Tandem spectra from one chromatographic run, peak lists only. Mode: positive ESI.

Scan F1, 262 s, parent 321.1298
{"ms2": [[110.072, 0.27], [112.113, 0.39], [116.071, 0.29], [120.080, 0.31], [131.072, 0.24], [158.119, 0.30], [174.089, 0.22], [180.114, 0.35], [181.104, 0.23], [190.161, 0.30], [209.103, 0.39], [274.211, 0.37], [275.218, 0.23], [321.128, 1.00]]}

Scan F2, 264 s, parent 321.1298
{"ms2": [[104.054, 0.15], [110.073, 0.20], [120.080, 0.26], [130.062, 0.15], [152.081, 0.16], [180.111, 0.38], [190.158, 0.32], [191.161, 0.16], [195.108, 0.18], [209.090, 0.24], [248.172, 0.15], [274.212, 0.29], [275.210, 0.17], [321.128, 1.00]]}

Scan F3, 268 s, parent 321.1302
{"ms2": [[96.079, 0.10], [110.072, 0.10], [120.078, 0.12], [143.062, 0.13], [144.083, 0.10], [146.061, 0.16], [158.060, 0.09], [180.113, 0.10], [188.071, 0.16], [190.158, 0.10], [192.174, 0.09], [247.191, 0.09], [275.180, 0.08], [321.128, 1.00]]}

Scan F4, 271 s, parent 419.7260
{"ms2": [[120.081, 0.16], [127.087, 0.23], [133.061, 0.15], [155.082, 1.00], [183.148, 0.73], [213.086, 0.30], [217.133, 0.63], [218.138, 0.13], [230.113, 0.73], [240.170, 0.20], [245.127, 0.34], [252.133, 0.27], [337.222, 0.32], [399.201, 0.14]]}

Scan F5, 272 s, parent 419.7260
{"ms2": [[127.086, 0.23], [133.062, 0.14], [155.082, 1.00], [183.149, 0.57], [213.086, 0.28], [217.133, 0.77], [218.137, 0.18], [230.113, 0.68], [240.169, 0.23], [245.127, 0.30], [252.134, 0.28], [337.220, 0.35], [365.216, 0.14], [399.201, 0.22]]}

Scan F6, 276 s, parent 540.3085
{"ms2": [[86.098, 0.11], [141.102, 0.12], [155.118, 0.16], [183.113, 0.15], [183.149, 0.14], [195.112, 0.10], [200.139, 0.72], [211.143, 0.13], [215.139, 1.00], [216.142, 0.12], [228.133, 0.09], [308.195, 0.15], [409.243, 0.11], [537.301, 0.11]]}

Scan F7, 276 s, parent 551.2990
{"ms2": [[141.102, 0.10], [155.118, 0.17], [183.113, 0.15], [183.149, 0.09], [195.112, 0.09], [200.139, 0.73], [201.142, 0.12], [215.138, 0.20], [222.119, 0.07], [228.134, 0.10], [229.154, 0.81], [326.206, 1.00], [327.209, 0.14], [437.733, 0.13]]}

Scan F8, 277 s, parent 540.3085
{"ms2": [[86.098, 0.18], [141.103, 0.14], [155.119, 0.19], [183.112, 0.17], [183.149, 0.20], [195.112, 0.10], [200.139, 0.74], [201.140, 0.11], [211.144, 0.15], [215.138, 1.00], [216.141, 0.12], [308.196, 0.15], [391.232, 0.10], [409.242, 0.11]]}

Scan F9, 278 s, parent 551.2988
{"ms2": [[141.101, 0.09], [155.118, 0.14], [183.113, 0.11], [183.149, 0.08], [200.139, 0.62], [201.140, 0.08], [215.139, 0.12], [228.133, 0.11], [229.154, 0.94], [326.206, 1.00], [327.209, 0.10], [389.209, 0.08], [437.735, 0.07], [438.238, 0.07]]}

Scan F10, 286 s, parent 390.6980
{"ms2": [[110.071, 0.90], [120.081, 0.48], [138.052, 0.80], [143.119, 0.42], [152.074, 0.41], [199.104, 0.98], [199.145, 0.38], [217.133, 0.38], [225.101, 0.39], [243.134, 0.84], [245.129, 0.91], [285.119, 1.00], [344.182, 0.65], [382.173, 0.73]]}

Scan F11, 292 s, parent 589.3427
{"ms2": [[114.091, 0.11], [185.165, 0.07], [198.111, 0.04], [212.127, 0.08], [215.138, 1.00], [216.141, 0.13], [227.175, 0.14], [229.156, 0.07], [234.133, 0.19], [237.161, 0.03], [255.169, 0.07], [311.195, 0.08], [328.226, 0.03], [347.217, 0.05]]}

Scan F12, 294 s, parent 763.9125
{"ms2": [[173.129, 0.32], [215.139, 1.00], [216.140, 0.13], [226.117, 0.35], [312.188, 0.20], [316.185, 0.21], [340.161, 0.48], [341.161, 0.17], [357.211, 0.12], [453.246, 0.20], [528.295, 0.16], [638.352, 0.12], [663.853, 0.14], [664.349, 0.12]]}

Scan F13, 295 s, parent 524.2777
{"ms2": [[120.081, 0.19], [169.135, 0.15], [171.149, 1.00], [199.143, 0.21], [217.133, 0.27], [245.117, 0.36], [342.179, 0.24], [376.681, 0.42], [377.182, 0.21], [425.208, 0.83], [425.709, 0.33], [455.262, 0.24], [480.255, 0.15], [508.239, 0.31]]}

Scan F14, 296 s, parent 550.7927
{"ms2": [[136.076, 0.31], [155.082, 0.34], [183.149, 0.29], [213.086, 0.17], [217.133, 0.26], [230.113, 1.00], [231.115, 0.10], [235.143, 0.20], [240.170, 0.08], [245.128, 0.15], [252.133, 0.19], [263.138, 0.11], [337.222, 0.36], [365.217, 0.20]]}

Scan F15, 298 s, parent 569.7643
{"ms2": [[136.076, 0.43], [169.133, 0.35], [215.137, 0.39], [226.117, 0.46], [229.153, 0.50], [230.112, 0.56], [326.204, 0.40], [340.160, 0.42], [441.214, 0.49], [441.715, 0.40], [473.275, 0.45], [512.247, 0.33], [525.259, 1.00], [525.762, 0.53]]}

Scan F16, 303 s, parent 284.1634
{"ms2": [[103.055, 0.09], [108.076, 0.06], [120.086, 0.06], [136.113, 0.16], [138.056, 0.05], [150.089, 0.07], [156.083, 0.07], [157.096, 0.05], [169.084, 0.09], [170.096, 1.00], [171.100, 0.27], [179.154, 0.06], [238.109, 0.07], [284.164, 0.79]]}

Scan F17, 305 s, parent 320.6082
{"ms2": [[104.058, 0.27], [110.071, 0.29], [120.086, 0.35], [121.077, 0.24], [151.120, 0.36], [154.157, 0.30], [171.048, 0.24], [174.042, 0.23], [178.133, 1.00], [179.137, 0.25], [228.100, 0.25], [251.100, 0.25], [274.094, 0.39], [291.213, 0.72]]}

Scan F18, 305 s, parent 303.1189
{"ms2": [[91.056, 0.19], [103.052, 0.16], [120.076, 0.16], [122.092, 0.16], [130.065, 0.30], [132.044, 0.28], [135.104, 0.16], [158.061, 0.35], [185.103, 0.15], [187.123, 1.00], [240.010, 0.34], [258.018, 0.29], [301.189, 0.75], [303.118, 0.25]]}

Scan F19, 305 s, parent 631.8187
{"ms2": [[133.060, 0.09], [155.081, 0.16], [183.149, 0.21], [213.086, 0.24], [217.133, 0.13], [230.113, 1.00], [231.116, 0.09], [245.126, 0.11], [252.133, 0.11], [277.154, 0.18], [305.149, 0.11], [337.223, 0.22], [365.217, 0.15], [399.201, 0.16]]}

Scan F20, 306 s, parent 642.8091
{"ms2": [[120.081, 0.47], [136.077, 0.34], [183.149, 0.39], [199.107, 0.81], [213.127, 0.49], [227.102, 1.00], [229.118, 0.37], [230.115, 0.51], [245.122, 0.38], [277.153, 0.74], [279.170, 0.40], [342.179, 0.38], [344.181, 0.92], [583.323, 0.50]]}

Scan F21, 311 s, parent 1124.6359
{"ms2": [[342.179, 0.12], [344.181, 0.11], [455.263, 0.12], [472.239, 0.12], [583.323, 0.40], [584.326, 0.14], [653.400, 0.09], [781.459, 0.52], [782.463, 0.22], [827.429, 0.07], [926.498, 1.00], [927.501, 0.51], [928.502, 0.16], [1124.635, 0.63]]}

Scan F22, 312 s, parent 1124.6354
{"ms2": [[342.180, 0.13], [344.180, 0.13], [455.264, 0.18], [472.239, 0.13], [583.322, 0.50], [584.327, 0.17], [653.398, 0.09], [781.460, 0.55], [782.463, 0.20], [827.427, 0.09], [926.497, 1.00], [927.500, 0.55], [928.502, 0.15], [1124.634, 0.65]]}

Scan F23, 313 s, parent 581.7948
{"ms2": [[130.045, 0.36], [199.105, 0.32], [215.139, 0.82], [227.102, 0.37], [227.138, 0.35], [229.154, 1.00], [244.127, 0.33], [263.138, 0.61], [268.168, 0.35], [268.204, 0.46], [360.192, 0.79], [368.664, 0.47], [409.244, 0.35], [581.801, 0.59]]}

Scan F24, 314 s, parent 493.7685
{"ms2": [[116.071, 0.81], [136.075, 0.52], [155.084, 0.36], [183.148, 0.35], [213.085, 0.25], [213.122, 1.00], [217.132, 0.64], [223.178, 0.58], [229.151, 0.30], [245.127, 0.28], [252.132, 0.33], [255.204, 0.23], [337.221, 0.23], [365.221, 0.19]]}

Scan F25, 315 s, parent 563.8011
{"ms2": [[120.081, 0.19], [155.081, 0.34], [162.091, 0.48], [183.149, 0.30], [213.086, 0.29], [217.134, 0.32], [229.118, 0.18], [230.113, 1.00], [245.127, 0.42], [261.159, 0.55], [289.153, 0.43], [337.220, 0.29], [342.181, 0.19], [455.264, 0.18]]}

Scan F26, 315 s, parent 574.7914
{"ms2": [[155.080, 0.24], [162.091, 1.00], [163.096, 0.22], [171.151, 0.23], [183.148, 0.28], [215.139, 0.27], [217.134, 0.29], [229.157, 0.33], [230.113, 0.38], [261.158, 0.82], [268.199, 0.22], [289.154, 0.19], [365.211, 0.23], [475.247, 0.21]]}

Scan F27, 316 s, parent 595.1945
{"ms2": [[120.081, 0.06], [159.112, 0.18], [171.044, 0.27], [181.062, 0.12], [187.107, 0.05], [187.144, 0.09], [199.075, 1.00], [200.077, 0.17], [227.103, 0.07], [229.154, 0.08], [244.126, 0.10], [245.116, 0.06], [342.180, 0.05], [344.177, 0.08]]}

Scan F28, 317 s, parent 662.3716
{"ms2": [[148.061, 0.09], [183.150, 0.09], [217.134, 0.09], [245.113, 1.00], [246.116, 0.18], [297.185, 0.10], [298.176, 0.16], [342.181, 0.14], [355.159, 0.09], [397.242, 0.27], [455.265, 0.21], [456.262, 0.10], [496.310, 0.18], [583.323, 0.35]]}

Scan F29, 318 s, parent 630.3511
{"ms2": [[120.079, 0.15], [157.097, 0.15], [199.142, 0.20], [209.127, 0.39], [227.137, 0.44], [229.154, 1.00], [230.157, 0.22], [243.169, 0.51], [253.155, 0.55], [254.156, 0.17], [271.164, 0.61], [340.170, 0.16], [360.194, 0.19], [384.194, 0.16]]}

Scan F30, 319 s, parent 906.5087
{"ms2": [[138.128, 0.32], [230.113, 0.19], [252.136, 0.08], [285.195, 0.45], [313.191, 0.26], [337.223, 0.18], [365.216, 0.33], [467.265, 0.10], [594.323, 0.29], [595.323, 0.09], [677.401, 0.31], [678.403, 0.15], [889.489, 0.11], [906.505, 1.00]]}

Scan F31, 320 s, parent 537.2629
{"ms2": [[114.092, 0.32], [120.083, 0.20], [136.074, 0.26], [146.097, 0.30], [183.145, 0.25], [195.113, 0.23], [197.128, 0.24], [215.138, 0.36], [229.155, 1.00], [230.158, 0.18], [244.135, 0.22], [249.157, 0.21], [249.178, 0.18], [326.204, 0.59]]}

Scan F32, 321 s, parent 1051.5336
{"ms2": [[229.155, 0.22], [245.128, 0.09], [305.144, 0.10], [373.170, 0.10], [383.228, 1.00], [384.232, 0.22], [583.324, 0.11], [627.346, 0.19], [628.351, 0.18], [808.475, 0.10], [827.426, 0.21], [828.432, 0.19], [829.445, 0.10], [931.472, 0.09]]}

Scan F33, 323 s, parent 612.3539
{"ms2": [[171.149, 0.72], [197.129, 0.39], [199.108, 0.42], [199.143, 1.00], [227.102, 0.66], [245.125, 0.53], [342.179, 0.58], [344.180, 0.82], [427.270, 0.31], [455.264, 0.59], [472.289, 0.29], [553.264, 0.33], [583.323, 0.43], [584.324, 0.28]]}

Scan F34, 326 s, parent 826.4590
{"ms2": [[169.133, 0.20], [197.128, 0.24], [199.107, 0.26], [227.103, 0.48], [230.112, 0.42], [245.125, 0.19], [269.147, 0.22], [296.195, 0.28], [331.159, 0.22], [344.180, 1.00], [455.263, 0.33], [583.324, 0.46], [707.405, 0.21], [725.415, 0.29]]}

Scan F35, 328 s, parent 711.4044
{"ms2": [[199.106, 0.67], [227.103, 0.63], [229.117, 0.40], [296.196, 0.18], [298.174, 0.25], [344.180, 1.00], [345.184, 0.30], [397.243, 0.32], [455.265, 0.19], [472.289, 0.22], [496.312, 0.26], [497.315, 0.19], [583.322, 0.35], [584.323, 0.19]]}

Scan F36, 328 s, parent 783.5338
{"ms2": [[185.128, 0.46], [227.176, 0.27], [284.197, 0.19], [298.211, 1.00], [299.215, 0.19], [340.259, 0.24], [383.302, 0.18], [397.280, 0.23], [411.295, 0.76], [412.296, 0.19], [510.364, 0.25], [524.379, 0.48], [623.447, 0.23], [624.451, 0.19]]}

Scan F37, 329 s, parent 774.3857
{"ms2": [[172.116, 0.17], [195.109, 0.04], [216.097, 0.05], [230.111, 0.04], [305.160, 0.04], [319.184, 0.12], [320.185, 0.06], [323.173, 0.07], [331.158, 0.18], [332.158, 0.04], [347.175, 0.15], [428.213, 1.00], [429.217, 0.18], [774.385, 0.09]]}

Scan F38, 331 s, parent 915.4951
{"ms2": [[217.133, 0.13], [229.153, 0.29], [245.128, 0.16], [261.158, 0.24], [286.174, 0.14], [289.154, 0.43], [290.157, 0.10], [383.227, 1.00], [384.231, 0.21], [386.206, 0.14], [399.199, 0.16], [533.273, 0.14], [627.348, 0.33], [915.491, 0.10]]}

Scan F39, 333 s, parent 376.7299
{"ms2": [[154.159, 1.00], [155.163, 0.10], [170.095, 0.11], [170.117, 0.25], [178.132, 0.12], [213.087, 0.16], [230.110, 0.10], [254.127, 0.06], [283.200, 0.84], [284.204, 0.13], [311.195, 0.49], [312.197, 0.10], [320.221, 0.06], [328.217, 0.09]]}

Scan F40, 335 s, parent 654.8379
{"ms2": [[114.093, 0.69], [198.113, 0.33], [199.107, 0.32], [213.159, 0.64], [216.123, 0.38], [217.132, 0.31], [227.101, 0.28], [234.132, 0.44], [241.155, 0.47], [344.178, 0.48], [455.262, 0.28], [474.742, 1.00], [475.245, 0.45], [583.322, 0.29]]}

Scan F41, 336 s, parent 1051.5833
{"ms2": [[225.155, 0.22], [245.111, 0.47], [246.119, 0.17], [342.181, 0.15], [455.262, 0.43], [583.322, 1.00], [584.327, 0.30], [807.472, 0.43], [808.477, 0.12], [827.430, 0.88], [828.430, 0.46], [829.435, 0.16], [941.005, 0.15], [1051.579, 0.33]]}

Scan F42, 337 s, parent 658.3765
{"ms2": [[120.083, 0.19], [140.147, 0.21], [183.150, 0.27], [195.112, 0.23], [213.161, 0.19], [245.114, 1.00], [308.195, 0.23], [326.167, 0.21], [326.207, 0.19], [342.178, 0.28], [358.210, 0.20], [455.265, 0.37], [583.322, 0.32], [638.342, 0.27]]}

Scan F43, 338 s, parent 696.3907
{"ms2": [[138.127, 0.65], [155.119, 0.11], [211.146, 0.13], [217.133, 0.13], [229.153, 0.42], [245.112, 0.48], [285.195, 1.00], [286.178, 0.13], [286.199, 0.17], [313.190, 0.28], [360.189, 0.15], [383.226, 0.50], [583.325, 0.19], [598.356, 0.12]]}

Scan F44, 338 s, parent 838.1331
{"ms2": [[198.127, 0.14], [223.145, 0.18], [226.115, 0.22], [245.112, 1.00], [340.160, 0.29], [344.178, 0.25], [453.245, 0.14], [455.261, 0.19], [472.283, 0.15], [583.322, 0.32], [653.363, 0.22], [810.433, 0.23], [821.416, 0.56], [822.414, 0.24]]}

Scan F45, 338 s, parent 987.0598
{"ms2": [[183.151, 0.08], [209.093, 0.08], [245.112, 1.00], [342.185, 0.09], [365.218, 0.09], [472.291, 0.08], [583.321, 0.32], [584.330, 0.15], [585.330, 0.08], [751.434, 0.12], [827.435, 0.32], [828.434, 0.13], [984.481, 0.09], [985.483, 0.21]]}

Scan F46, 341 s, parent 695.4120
{"ms2": [[138.128, 0.90], [188.145, 0.20], [229.154, 0.51], [245.121, 0.21], [285.197, 0.89], [286.197, 0.28], [313.187, 0.54], [314.195, 0.20], [383.228, 0.38], [467.260, 0.14], [473.277, 0.28], [599.363, 0.14], [622.030, 0.18], [695.414, 1.00]]}

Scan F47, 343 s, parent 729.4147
{"ms2": [[120.080, 0.41], [169.135, 0.32], [199.108, 0.47], [200.139, 1.00], [217.134, 0.33], [227.102, 0.70], [245.123, 0.30], [342.177, 0.28], [344.177, 0.78], [455.262, 0.44], [472.290, 0.24], [583.321, 0.54], [584.328, 0.47], [638.351, 0.35]]}

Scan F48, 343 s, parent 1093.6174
{"ms2": [[199.108, 0.15], [227.102, 0.36], [229.118, 0.09], [247.132, 0.10], [344.180, 1.00], [345.186, 0.20], [455.266, 0.16], [472.243, 0.10], [473.291, 0.11], [583.322, 0.32], [682.386, 0.10], [926.496, 0.47], [927.501, 0.30], [1032.611, 0.14]]}

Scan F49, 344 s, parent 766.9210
{"ms2": [[169.132, 0.55], [199.109, 0.42], [227.101, 0.40], [229.116, 0.31], [310.142, 0.62], [342.180, 0.54], [344.179, 0.68], [381.210, 0.54], [409.207, 1.00], [455.264, 0.35], [508.277, 0.76], [583.321, 0.68], [584.322, 0.35], [607.345, 0.27]]}

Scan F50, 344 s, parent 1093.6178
{"ms2": [[199.108, 0.13], [200.109, 0.13], [227.103, 0.44], [247.125, 0.16], [344.182, 1.00], [344.227, 0.19], [345.183, 0.29], [427.273, 0.17], [472.237, 0.15], [583.323, 0.36], [584.326, 0.23], [865.471, 0.14], [926.496, 0.58], [927.497, 0.30]]}

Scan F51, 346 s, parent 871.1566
{"ms2": [[172.113, 0.25], [199.108, 0.18], [227.102, 0.32], [229.116, 0.24], [319.187, 0.18], [323.168, 0.19], [344.181, 0.52], [344.220, 0.15], [410.202, 0.25], [428.210, 0.17], [527.281, 1.00], [528.281, 0.22], [583.327, 0.22], [653.364, 0.17]]}

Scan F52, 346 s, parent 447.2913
{"ms2": [[110.074, 0.08], [119.092, 0.06], [127.098, 0.05], [132.087, 0.05], [136.108, 0.05], [138.128, 0.06], [172.114, 0.07], [217.132, 0.11], [229.153, 0.05], [285.192, 0.06], [319.191, 0.07], [338.240, 0.06], [373.176, 0.05], [447.292, 1.00]]}

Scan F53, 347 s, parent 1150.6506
{"ms2": [[225.158, 0.17], [322.211, 0.12], [342.181, 0.11], [344.179, 0.17], [455.266, 0.34], [472.235, 0.17], [583.322, 1.00], [584.325, 0.38], [807.476, 0.38], [808.479, 0.23], [926.500, 0.80], [927.499, 0.44], [928.499, 0.17], [1150.647, 0.38]]}

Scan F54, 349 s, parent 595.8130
{"ms2": [[140.143, 1.00], [155.081, 0.11], [169.135, 0.13], [195.112, 0.10], [204.138, 0.40], [211.147, 0.11], [213.085, 0.11], [217.133, 0.26], [229.155, 0.11], [230.112, 0.49], [245.123, 0.12], [303.204, 0.77], [304.209, 0.30], [331.200, 0.22]]}

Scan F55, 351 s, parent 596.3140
{"ms2": [[112.114, 0.28], [121.062, 0.22], [140.143, 1.00], [155.083, 0.21], [183.149, 0.30], [199.076, 0.33], [204.138, 0.64], [211.178, 0.31], [217.131, 0.25], [230.113, 0.35], [245.129, 0.21], [303.206, 0.85], [304.211, 0.23], [331.195, 0.23]]}

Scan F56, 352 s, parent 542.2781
{"ms2": [[120.082, 0.12], [136.076, 0.27], [138.128, 1.00], [139.134, 0.14], [155.081, 0.17], [188.144, 0.18], [229.154, 0.29], [285.196, 0.50], [286.198, 0.13], [313.191, 0.23], [365.215, 0.12], [444.286, 0.14], [445.286, 0.11], [475.212, 0.11]]}

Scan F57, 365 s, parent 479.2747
{"ms2": [[120.082, 0.17], [140.144, 0.76], [141.148, 0.13], [155.081, 0.25], [204.137, 0.35], [217.132, 0.37], [218.134, 0.22], [229.153, 0.57], [245.128, 0.20], [284.134, 0.14], [303.203, 1.00], [304.209, 0.23], [331.198, 0.44], [331.260, 0.14]]}

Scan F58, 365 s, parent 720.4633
{"ms2": [[140.143, 0.25], [147.078, 0.23], [197.126, 0.13], [244.130, 1.00], [245.128, 0.20], [253.227, 0.51], [261.123, 0.12], [281.223, 0.39], [376.184, 0.11], [378.272, 0.15], [440.247, 0.15], [477.340, 0.21], [478.342, 0.12], [622.039, 0.10]]}

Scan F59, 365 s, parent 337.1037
{"ms2": [[103.057, 0.14], [107.052, 0.22], [131.049, 0.21], [159.093, 0.14], [160.117, 0.18], [181.089, 0.15], [186.149, 0.13], [190.158, 1.00], [191.161, 0.16], [199.082, 0.17], [204.175, 0.31], [216.939, 0.17], [217.100, 0.14], [291.080, 0.14]]}

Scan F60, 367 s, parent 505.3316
{"ms2": [[109.100, 0.03], [117.051, 0.02], [140.140, 0.02], [166.157, 0.03], [189.141, 0.03], [229.157, 0.04], [234.199, 0.02], [239.181, 0.02], [297.035, 0.02], [297.131, 0.02], [311.003, 0.02], [429.265, 0.03], [503.300, 0.03], [505.333, 1.00]]}

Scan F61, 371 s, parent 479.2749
{"ms2": [[120.081, 0.23], [132.102, 0.18], [140.143, 0.58], [141.145, 0.23], [155.082, 0.27], [192.125, 0.16], [204.137, 0.73], [205.141, 0.24], [217.132, 0.42], [229.153, 0.65], [245.127, 0.33], [303.205, 1.00], [331.202, 0.43], [332.202, 0.21]]}

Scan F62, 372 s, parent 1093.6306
{"ms2": [[239.210, 0.12], [267.205, 0.15], [342.179, 0.17], [455.263, 0.31], [583.322, 0.89], [584.325, 0.29], [585.326, 0.13], [721.462, 0.11], [827.428, 1.00], [828.432, 0.49], [829.438, 0.13], [849.521, 0.34], [850.528, 0.29], [1093.629, 0.36]]}

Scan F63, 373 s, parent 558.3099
{"ms2": [[79.095, 0.11], [140.144, 0.51], [141.146, 0.27], [154.162, 0.11], [177.152, 0.13], [239.212, 1.00], [240.214, 0.18], [263.140, 0.11], [267.143, 0.13], [301.227, 0.15], [334.132, 0.11], [334.961, 0.11], [342.174, 0.14], [493.218, 0.12]]}

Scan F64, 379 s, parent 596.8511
{"ms2": [[120.080, 1.00], [140.143, 0.56], [199.105, 0.42], [227.103, 0.59], [228.106, 0.40], [229.115, 0.46], [239.211, 0.54], [267.206, 0.41], [342.179, 0.53], [344.182, 0.42], [427.269, 0.36], [455.263, 0.82], [583.316, 0.38], [584.325, 0.48]]}

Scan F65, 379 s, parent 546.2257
{"ms2": [[140.141, 0.10], [154.157, 0.15], [160.041, 0.11], [171.044, 0.54], [172.048, 0.19], [181.066, 0.13], [184.072, 0.13], [199.075, 1.00], [200.077, 0.13], [233.120, 0.09], [237.202, 0.10], [256.093, 0.30], [300.072, 0.12], [303.917, 0.10]]}

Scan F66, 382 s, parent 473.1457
{"ms2": [[120.088, 0.04], [155.080, 0.04], [175.105, 0.04], [204.133, 0.04], [229.076, 0.04], [298.689, 0.04], [357.312, 0.04], [380.756, 0.04], [409.174, 1.00], [410.177, 0.24], [412.185, 0.04], [427.181, 0.06], [434.141, 0.04], [473.145, 0.89]]}

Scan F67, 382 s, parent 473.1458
{"ms2": [[98.097, 0.06], [204.137, 0.06], [208.130, 0.07], [212.146, 0.05], [264.088, 0.05], [293.977, 0.05], [327.882, 0.05], [330.237, 0.05], [409.176, 1.00], [410.180, 0.23], [411.172, 0.07], [417.081, 0.05], [471.123, 0.16], [473.143, 0.58]]}

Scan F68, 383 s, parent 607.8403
{"ms2": [[140.142, 1.00], [141.147, 0.11], [183.153, 0.16], [227.101, 0.13], [239.211, 0.86], [261.163, 0.11], [263.036, 0.11], [267.202, 0.11], [344.184, 0.10], [455.251, 0.11], [475.230, 0.10], [493.115, 0.16], [561.307, 0.12], [584.322, 0.11]]}

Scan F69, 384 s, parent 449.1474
{"ms2": [[117.011, 0.10], [135.018, 0.14], [151.015, 0.14], [163.015, 0.24], [175.017, 0.31], [187.012, 0.11], [227.045, 0.17], [260.992, 0.12], [331.129, 0.11], [337.023, 1.00], [338.020, 0.13], [339.030, 0.11], [393.085, 0.76], [394.085, 0.22]]}

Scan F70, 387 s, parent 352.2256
{"ms2": [[51.061, 0.05], [103.056, 0.15], [107.052, 0.16], [109.092, 0.05], [152.134, 0.05], [152.893, 0.05], [161.012, 0.06], [204.174, 0.53], [205.184, 0.07], [266.113, 0.08], [289.143, 0.05], [322.259, 0.05], [350.268, 0.07], [352.225, 1.00]]}

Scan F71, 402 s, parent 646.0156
{"ms2": [[110.070, 0.15], [245.166, 0.17], [267.209, 0.22], [273.156, 0.22], [301.223, 0.17], [344.180, 0.26], [356.148, 0.18], [386.257, 0.18], [455.261, 0.32], [463.038, 0.15], [522.187, 0.15], [583.322, 0.15], [602.264, 0.14], [644.011, 1.00]]}

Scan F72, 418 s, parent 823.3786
{"ms2": [[134.991, 0.03], [137.082, 0.03], [253.959, 0.03], [263.733, 0.03], [295.045, 0.03], [303.119, 0.08], [409.178, 0.14], [437.192, 1.00], [438.195, 0.35], [439.202, 0.09], [439.283, 0.03], [462.195, 0.03], [635.654, 0.03], [644.015, 0.03]]}

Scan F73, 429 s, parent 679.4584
{"ms2": [[62.929, 0.05], [117.092, 0.07], [211.128, 0.05], [280.135, 0.05], [293.165, 0.05], [370.160, 0.06], [401.681, 0.05], [437.189, 0.05], [438.189, 0.07], [461.111, 0.05], [479.127, 0.06], [497.014, 0.06], [511.113, 0.05], [679.459, 1.00]]}

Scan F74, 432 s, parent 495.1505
{"ms2": [[111.121, 0.10], [146.998, 0.08], [154.158, 0.17], [154.184, 0.07], [159.003, 0.09], [188.145, 0.08], [192.064, 0.09], [209.049, 0.10], [236.205, 0.08], [277.175, 0.08], [437.191, 1.00], [438.196, 0.39], [471.180, 0.08], [489.187, 0.08]]}

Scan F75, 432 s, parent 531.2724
{"ms2": [[91.057, 0.09], [95.053, 0.04], [103.056, 0.04], [111.047, 0.04], [119.086, 1.00], [120.088, 0.15], [129.056, 0.11], [133.064, 0.16], [134.069, 0.04], [135.080, 0.12], [188.143, 0.05], [263.125, 0.11], [278.922, 0.04], [437.189, 0.05]]}

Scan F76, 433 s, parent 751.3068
{"ms2": [[314.174, 0.02], [337.102, 0.28], [338.111, 0.04], [437.192, 1.00], [438.196, 0.29], [439.198, 0.04]]}

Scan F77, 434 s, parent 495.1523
{"ms2": [[112.998, 0.22], [135.099, 0.14], [162.093, 0.10], [165.147, 0.11], [186.132, 0.11], [190.083, 0.10], [216.880, 0.10], [252.217, 0.11], [290.213, 0.10], [306.824, 0.10], [358.165, 0.10], [437.192, 1.00], [438.197, 0.44], [439.186, 0.12]]}

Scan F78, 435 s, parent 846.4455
{"ms2": [[119.086, 0.22], [135.081, 0.13], [147.063, 0.05], [164.930, 0.03], [242.079, 0.03], [263.840, 0.03], [281.138, 0.13], [300.103, 0.03], [303.113, 0.04], [415.211, 0.20], [416.218, 0.07], [417.219, 0.05], [437.192, 1.00], [438.197, 0.07]]}

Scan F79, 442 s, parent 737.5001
{"ms2": [[83.087, 0.06], [133.085, 0.09], [135.009, 0.05], [215.193, 0.06], [249.233, 0.05], [252.985, 0.06], [302.121, 0.06], [437.196, 0.08], [517.266, 0.06], [551.501, 0.06], [613.749, 0.06], [662.982, 0.06], [709.569, 0.05], [737.501, 1.00]]}

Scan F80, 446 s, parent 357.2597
{"ms2": [[83.040, 0.07], [102.094, 0.08], [114.093, 0.09], [138.096, 0.08], [147.126, 0.07], [168.070, 0.08], [176.199, 0.07], [208.201, 0.07], [209.128, 0.08], [247.935, 0.07], [274.949, 0.08], [298.315, 0.08], [313.233, 0.07], [357.261, 1.00]]}

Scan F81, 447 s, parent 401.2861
{"ms2": [[108.085, 0.09], [139.037, 0.09], [183.150, 0.08], [189.147, 0.09], [201.139, 0.08], [222.971, 0.08], [269.244, 0.08], [288.156, 0.08], [320.100, 0.08], [379.981, 0.08], [389.997, 0.08], [399.278, 0.08], [399.306, 0.10], [401.287, 1.00]]}

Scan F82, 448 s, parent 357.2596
{"ms2": [[101.064, 0.12], [120.079, 0.15], [123.999, 0.12], [133.064, 0.11], [145.021, 0.12], [164.139, 0.11], [170.068, 0.14], [174.096, 0.19], [181.157, 0.11], [195.087, 0.11], [238.184, 0.13], [249.735, 0.12], [297.292, 0.13], [357.261, 1.00]]}

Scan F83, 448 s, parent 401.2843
{"ms2": [[77.971, 0.10], [112.108, 0.08], [136.025, 0.08], [147.114, 0.08], [159.070, 0.08], [160.125, 0.09], [174.149, 0.09], [199.106, 0.08], [202.187, 0.08], [214.976, 0.08], [296.295, 0.47], [297.294, 0.18], [297.337, 0.08], [401.287, 1.00]]}

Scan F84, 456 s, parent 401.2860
{"ms2": [[88.046, 0.06], [102.056, 0.06], [111.090, 0.05], [113.964, 0.05], [115.962, 0.04], [119.027, 0.05], [134.975, 0.05], [166.158, 0.05], [192.177, 0.05], [271.922, 0.05], [275.177, 0.04], [283.263, 0.33], [284.263, 0.12], [401.286, 1.00]]}

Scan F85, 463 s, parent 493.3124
{"ms2": [[119.087, 0.13], [156.006, 0.12], [191.112, 0.13], [212.135, 0.13], [221.093, 0.12], [281.171, 0.11], [284.132, 0.11], [319.076, 0.13], [321.168, 0.13], [337.221, 0.11], [347.253, 0.12], [348.283, 0.12], [423.218, 0.12], [493.311, 1.00]]}

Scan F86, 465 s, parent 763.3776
{"ms2": [[133.087, 0.13], [177.109, 0.08], [221.053, 0.20], [261.102, 0.07], [306.974, 0.08], [321.143, 0.29], [365.131, 0.17], [413.169, 0.08], [419.185, 0.11], [420.180, 0.09], [421.233, 1.00], [422.237, 0.21], [591.364, 0.11], [705.431, 0.08]]}

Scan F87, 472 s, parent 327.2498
{"ms2": [[47.987, 0.09], [125.901, 0.08], [138.906, 0.08], [159.848, 0.08], [168.869, 0.08], [184.206, 0.29], [185.201, 0.08], [186.221, 0.97], [187.226, 0.19], [230.040, 0.08], [258.174, 0.08], [283.221, 0.08], [324.708, 0.08], [327.250, 1.00]]}

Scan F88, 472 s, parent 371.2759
{"ms2": [[78.978, 0.06], [96.079, 0.06], [134.068, 0.08], [143.084, 0.06], [164.025, 0.06], [169.110, 0.08], [211.212, 0.07], [243.172, 0.06], [250.194, 0.06], [295.998, 0.06], [307.926, 0.08], [324.323, 0.13], [369.201, 0.06], [371.275, 1.00]]}

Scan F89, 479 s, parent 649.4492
{"ms2": [[121.064, 0.01], [146.117, 0.01], [177.113, 0.02], [186.095, 0.01], [311.138, 0.01], [337.020, 0.01], [393.085, 0.01], [455.875, 0.01], [524.165, 0.01], [541.177, 0.01], [579.226, 0.03], [585.411, 0.01], [635.285, 0.04], [649.448, 1.00]]}

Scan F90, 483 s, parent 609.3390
{"ms2": [[106.065, 0.02], [186.920, 0.02], [264.201, 0.02], [309.193, 0.02], [309.218, 0.02], [310.305, 0.02], [429.156, 0.02], [511.268, 0.02], [521.472, 0.02], [606.426, 0.02], [607.334, 0.04], [607.373, 0.02], [607.424, 0.03], [609.339, 1.00]]}

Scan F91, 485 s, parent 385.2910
{"ms2": [[99.115, 0.14], [130.059, 0.13], [145.107, 0.13], [175.034, 0.11], [196.119, 0.13], [225.056, 0.11], [243.939, 0.13], [271.119, 0.11], [285.162, 0.12], [302.131, 0.11], [339.202, 0.15], [359.246, 0.11], [383.115, 0.12], [385.290, 1.00]]}

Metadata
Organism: Staphylococcus aureus
Instrument: maxis
Preparation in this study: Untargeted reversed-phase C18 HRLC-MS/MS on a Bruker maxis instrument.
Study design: Untargeted metabolomics of two growth media, cation-adjusted Mueller-Hinton broth and RPMI, each with or without Staphylococcus aureus. The design compares culture against medium-only controls in each medium.
Medium: RPMI
Data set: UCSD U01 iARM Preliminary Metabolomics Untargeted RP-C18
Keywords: UCSD U01
